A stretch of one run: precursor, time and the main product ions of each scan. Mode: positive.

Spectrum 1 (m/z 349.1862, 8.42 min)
Mass;int
119.085;51
135.081;88
147.081;100
153.091;35
159.079;79
165.090;58
199.113;33
209.097;33
245.116;34
313.179;35

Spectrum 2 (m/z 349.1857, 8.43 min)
Mass;int
81.069;42
119.085;42
135.081;100
147.080;99
153.088;33
159.080;53
159.116;30
165.089;35
209.096;32
313.175;38

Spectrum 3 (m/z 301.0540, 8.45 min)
Mass;int
81.069;16
95.084;14
107.084;11
119.101;15
121.100;24
168.000;14
193.116;15
285.223;15
286.045;100
287.047;15

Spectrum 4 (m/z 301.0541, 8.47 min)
Mass;int
67.073;7
69.071;9
95.086;7
105.069;12
119.054;7
121.104;12
133.101;15
161.132;12
286.047;100
287.048;14

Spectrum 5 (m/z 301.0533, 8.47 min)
Mass;int
67.052;7
93.073;6
95.078;9
119.088;9
133.099;9
147.117;8
161.091;7
175.155;7
286.048;100
287.048;19

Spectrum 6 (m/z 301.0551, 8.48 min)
Mass;int
107.088;11
109.101;10
119.087;12
133.099;12
145.102;19
161.138;11
168.010;11
269.054;9
286.047;100
287.047;22

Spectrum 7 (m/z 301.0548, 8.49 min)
Mass;int
69.068;13
93.067;11
99.044;10
105.068;7
119.088;13
133.105;8
161.132;12
168.005;14
286.049;100
287.052;20

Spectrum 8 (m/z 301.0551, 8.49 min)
Mass;int
69.069;7
81.071;7
95.064;7
107.084;8
119.085;21
133.099;20
147.116;8
159.116;7
286.047;100
287.047;21

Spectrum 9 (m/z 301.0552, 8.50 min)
Mass;int
81.069;9
95.086;11
109.100;9
119.086;8
133.102;30
161.127;11
168.005;19
185.132;9
286.046;100
287.049;19

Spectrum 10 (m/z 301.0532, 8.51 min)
Mass;int
69.068;19
81.069;19
95.087;11
105.069;13
119.085;22
127.112;11
133.099;33
168.007;14
286.049;100
287.046;14

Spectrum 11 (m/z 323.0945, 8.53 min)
Mass;int
89.031;5
93.069;6
95.082;7
137.057;8
145.030;29
147.112;4
177.054;100
178.061;11
229.131;9
244.129;6

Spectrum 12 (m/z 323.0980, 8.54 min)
Mass;int
83.050;5
95.044;5
97.069;5
107.087;4
117.032;4
129.055;5
145.028;23
147.082;5
177.054;100
178.061;18

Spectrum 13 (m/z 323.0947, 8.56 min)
Mass;int
89.040;3
93.070;3
117.035;5
145.028;19
149.056;5
163.037;5
177.055;100
178.055;10
179.059;4
271.127;3

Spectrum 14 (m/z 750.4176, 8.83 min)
Mass;int
313.177;5
331.191;100
331.320;3
332.196;28
333.198;5
349.203;4
366.221;4
367.210;4
384.234;43
385.252;12

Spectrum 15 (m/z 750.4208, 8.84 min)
Mass;int
167.112;2
313.178;2
331.193;100
332.196;24
333.204;3
349.203;5
366.229;3
384.238;36
385.255;10
386.240;4

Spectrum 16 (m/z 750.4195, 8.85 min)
Mass;int
255.162;2
314.183;3
331.188;100
332.190;21
333.202;3
349.201;6
350.207;2
366.216;3
384.239;31
385.248;9

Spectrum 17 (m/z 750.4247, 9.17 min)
Mass;int
203.105;5
313.179;5
331.191;100
332.196;30
333.192;4
349.201;58
350.205;17
367.205;5
384.240;36
385.243;7

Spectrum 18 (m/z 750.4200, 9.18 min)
Mass;int
313.185;6
313.373;4
331.190;100
332.193;16
349.198;64
350.201;14
368.195;3
384.239;21
384.302;10
385.250;12

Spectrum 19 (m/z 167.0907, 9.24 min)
Mass;int
69.032;5
77.038;28
79.055;13
91.057;27
93.070;100
94.074;6
105.074;6
106.074;8
111.078;10
121.100;15

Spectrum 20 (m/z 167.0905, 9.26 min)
Mass;int
75.042;4
77.040;44
79.053;6
91.056;18
93.071;100
94.069;7
95.053;6
105.072;8
111.080;16
121.101;12

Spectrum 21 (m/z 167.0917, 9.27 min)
Mass;int
67.052;6
75.043;7
77.039;39
79.054;11
81.038;6
91.055;28
93.070;100
94.072;9
105.074;8
121.102;19

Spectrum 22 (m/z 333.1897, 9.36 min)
Mass;int
91.054;33
93.071;30
95.084;23
105.072;21
107.084;21
119.084;37
135.079;23
159.117;100
187.111;51
205.122;27

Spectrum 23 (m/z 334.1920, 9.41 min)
Mass;int
79.053;18
81.070;22
91.053;26
105.070;23
119.083;30
131.085;18
137.098;18
159.117;100
187.114;43
229.123;27

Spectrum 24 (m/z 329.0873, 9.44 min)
Mass;int
135.077;21
159.080;15
268.072;51
283.059;17
285.071;41
296.063;21
299.054;100
300.067;16
313.070;19
314.077;62

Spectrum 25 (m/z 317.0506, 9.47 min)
Mass;int
105.073;5
107.094;5
119.089;8
133.103;8
145.101;8
159.118;7
227.138;6
302.042;100
302.157;7
303.045;20

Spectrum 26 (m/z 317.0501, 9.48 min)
Mass;int
69.069;5
71.048;4
93.072;4
105.067;6
119.086;5
148.087;4
151.110;4
273.055;4
302.042;100
303.042;15

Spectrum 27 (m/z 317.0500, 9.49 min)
Mass;int
105.069;3
119.085;3
135.075;3
145.099;7
163.112;3
275.075;3
301.024;3
302.042;100
303.046;15
304.057;3

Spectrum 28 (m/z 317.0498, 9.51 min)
Mass;int
81.069;2
119.085;5
145.108;2
274.060;2
301.038;2
302.042;100
303.046;14

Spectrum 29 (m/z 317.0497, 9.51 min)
Mass;int
93.064;2
109.100;2
119.089;3
121.101;3
143.104;2
187.152;2
197.136;2
274.046;3
302.042;100
303.044;14

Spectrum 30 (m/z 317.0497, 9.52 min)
Mass;int
97.065;3
119.087;5
121.067;3
169.028;2
213.083;2
231.140;3
274.048;6
302.041;100
303.047;17
304.042;3

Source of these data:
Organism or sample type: Eremophila gilesii
Mass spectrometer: micrOTOF-Q II
Preparation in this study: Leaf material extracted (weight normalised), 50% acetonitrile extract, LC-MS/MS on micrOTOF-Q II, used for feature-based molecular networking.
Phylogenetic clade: h12
Material: leaf extract
Setting: eremean
Data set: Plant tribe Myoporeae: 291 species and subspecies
